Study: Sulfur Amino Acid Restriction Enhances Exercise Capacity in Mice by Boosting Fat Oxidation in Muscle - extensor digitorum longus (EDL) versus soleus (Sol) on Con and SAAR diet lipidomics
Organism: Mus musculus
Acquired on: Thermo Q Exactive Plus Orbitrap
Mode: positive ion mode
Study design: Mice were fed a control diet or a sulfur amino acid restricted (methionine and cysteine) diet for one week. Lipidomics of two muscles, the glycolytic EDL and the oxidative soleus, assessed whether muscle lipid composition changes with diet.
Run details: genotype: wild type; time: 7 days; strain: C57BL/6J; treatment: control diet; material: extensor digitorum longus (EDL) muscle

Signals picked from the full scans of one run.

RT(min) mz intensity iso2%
15.71 737.182 4.5e5 -
15.73 707.605 1.7e6 -
15.73 846.600 1.4e6 -
15.73 496.236 7.8e5 -
15.73 552.303 6.9e5 -
15.73 647.418 6.2e5 -
15.73 681.045 5.0e5 -
15.73 893.698 3.9e5 -
15.73 752.218 3.8e5 -
15.73 679.573 3.7e5 -
15.73 661.817 3.0e5 -
15.76 664.007 1.9e6 -
15.76 551.309 1.2e6 16
15.76 663.915 1.0e6 -
15.76 738.522 8.3e5 -
15.76 864.627 3.5e5 -
15.76 874.652 2.5e5 -
15.78 790.553 9.7e5 -
15.78 787.516 6.5e5 -
15.78 939.849 5.2e5 -
15.78 837.599 5.2e5 -
15.78 804.551 2.4e5 -
15.80 793.609 1.3e6 -
15.80 804.569 1.1e6 -
15.80 264.268 6.5e5 -
15.80 892.694 5.9e5 -
15.80 806.620 5.3e5 -
15.80 940.853 5.2e5 -
15.80 818.584 4.8e5 -
15.80 822.600 4.5e5 -
15.82 790.632 1.3e6 -
15.82 730.656 4.8e5 -
15.82 454.368 4.7e5 -
15.82 607.378 4.5e5 -
15.82 620.598 3.8e5 -
15.82 714.659 3.1e5 -
15.82 424.363 2.2e5 -
15.82 814.426 2.1e5 -
15.85 282.279 7.0e5 -
15.85 523.436 6.0e5 -
15.85 311.258 5.6e5 -
15.85 918.739 4.4e5 -
15.85 786.601 3.8e5 -
15.85 796.665 3.1e5 -
15.85 708.577 2.6e5 -
15.85 789.618 2.5e5 -
15.85 283.175 2.2e5 -
15.85 482.405 2.1e5 -
15.85 438.379 2.0e5 -
15.87 580.566 1.6e6 -
15.87 964.781 1.2e6 -
15.87 667.613 7.8e5 -
15.87 562.556 7.4e5 -
15.87 572.525 7.1e5 -
15.87 310.310 4.7e5 -
15.87 828.650 4.1e5 -
15.87 589.556 3.7e5 -
15.87 684.576 2.7e5 -
15.87 940.782 2.7e5 -
15.87 679.470 2.6e5 -
15.87 495.441 2.5e5 -
15.87 908.719 2.3e5 -
15.87 811.605 2.2e5 -
15.89 844.645 1.5e6 20
15.89 740.619 1.3e6 21
15.89 686.572 7.9e5 -
15.89 702.321 6.1e5 -
15.89 688.634 3.3e5 -
15.89 969.736 2.5e5 -
15.89 827.619 2.3e5 -
15.89 539.446 2.1e5 -
15.89 715.549 2.1e5 -
15.89 385.273 2.1e5 -
15.92 666.687 7.4e5 -
15.92 624.520 6.7e5 -
15.92 849.600 3.7e5 -
15.92 639.496 3.3e5 -
15.92 537.488 2.4e5 -
15.92 385.329 2.3e5 -
15.94 575.504 1.9e6 10
15.94 652.672 1.4e6 -
15.94 692.619 1.4e6 -
15.94 710.593 1.2e6 -
15.94 337.274 1.1e6 -
15.94 638.656 8.8e5 -
15.94 638.572 8.3e5 -
15.94 664.671 6.8e5 -
15.94 944.755 6.7e5 -
15.94 779.444 6.0e5 -
15.94 934.735 5.7e5 -
15.94 593.514 5.3e5 -
15.94 568.567 5.2e5 -
15.94 802.573 3.3e5 -
15.94 493.498 3.1e5 -
15.94 430.376 2.7e5 -
15.94 510.525 2.2e5 -
15.94 659.601 2.0e5 -
15.96 759.673 1.8e6 -
15.96 814.284 6.6e5 36
15.96 774.318 5.5e5 -
15.96 839.700 4.4e5 -
15.96 838.630 3.6e5 -
15.96 823.248 3.5e5 -
15.96 811.667 2.9e5 -
15.96 840.300 2.3e5 -
15.96 277.180 2.0e5 -
15.96 718.647 2.0e5 -
15.99 669.335 1.9e6 -
15.99 480.514 6.6e5 -
15.99 677.470 5.5e5 -
15.99 786.253 3.3e5 -
15.99 910.735 2.9e5 -
15.99 837.264 2.8e5 -
15.99 740.705 2.8e5 -
15.99 748.586 2.2e5 -
15.99 694.707 2.1e5 -
16.01 689.512 8.0e5 -
16.01 766.655 7.2e5 -
16.01 537.536 7.1e5 -
16.01 766.635 4.6e5 -
16.01 465.265 4.4e5 -
16.01 507.441 4.1e5 -
16.01 757.594 3.3e5 -
16.01 739.704 3.0e5 -
16.01 966.795 2.7e5 -
16.01 712.587 2.6e5 -
16.01 761.679 2.4e5 -
16.01 734.739 2.4e5 -
16.03 515.339 5.1e5 -
16.03 963.906 4.8e5 -
16.03 734.571 3.7e5 -
16.03 762.624 3.5e5 -
16.03 479.482 2.5e5 -
16.03 764.762 2.1e5 -
16.03 804.817 2.0e5 -
16.06 718.634 1.5e6 10
16.06 824.657 1.1e6 -
16.06 598.541 9.4e5 -
16.06 665.512 8.3e5 -
16.06 742.636 6.7e5 -
16.06 665.595 5.9e5 -
16.06 643.530 4.6e5 -
16.06 640.624 4.4e5 -
16.06 837.682 4.1e5 -
16.06 688.588 4.0e5 -
16.06 909.787 3.5e5 -
16.06 630.619 3.1e5 -
16.06 846.730 2.8e5 -
16.06 860.746 2.3e5 -
16.06 445.368 2.0e5 -
16.08 792.671 2.0e6 15
16.08 641.512 1.9e6 8
16.08 842.664 1.5e6 -
16.08 339.289 9.0e5 -
16.08 664.588 8.3e5 -
16.08 756.590 6.7e5 -
16.08 826.572 5.7e5 -
16.08 848.637 2.2e5 -
16.08 648.630 2.1e5 -
16.10 649.661 2.0e6 12
16.10 601.520 9.4e5 -
16.10 650.536 9.1e5 -
16.10 760.676 8.2e5 -
16.10 619.530 6.9e5 -
16.10 743.678 5.0e5 -
16.10 501.431 3.8e5 -
16.10 413.266 2.9e5 -
16.10 706.635 2.1e5 -
16.13 823.666 8.7e5 -
16.13 429.373 8.5e5 -
16.13 774.601 7.9e5 -
16.13 736.766 7.7e5 -
16.13 830.606 4.7e5 -
16.13 722.751 4.3e5 -
16.13 750.782 3.8e5 -
16.13 920.756 3.1e5 -
16.15 523.436 3.9e5 -
16.17 836.659 1.8e6 11
16.17 796.666 1.2e6 -
16.17 827.700 8.9e5 -
16.17 664.697 7.5e5 -
16.17 647.671 2.4e5 -
16.20 686.573 2.0e6 8
16.20 939.850 1.2e6 21
16.20 947.912 9.3e5 24
16.20 552.572 6.0e5 -
16.20 742.620 2.1e5 -
16.20 537.880 2.0e5 -
16.20 734.776 2.0e5 -
16.22 520.473 9.1e5 -
16.22 806.605 8.6e5 -
16.22 624.557 6.0e5 -
16.22 782.607 3.3e5 -
16.22 728.702 3.3e5 -
16.22 672.557 2.8e5 -
16.22 710.572 2.7e5 -
16.22 757.702 2.2e5 -
16.24 594.582 1.4e6 -
16.24 808.664 8.6e5 -
16.24 714.687 6.5e5 -
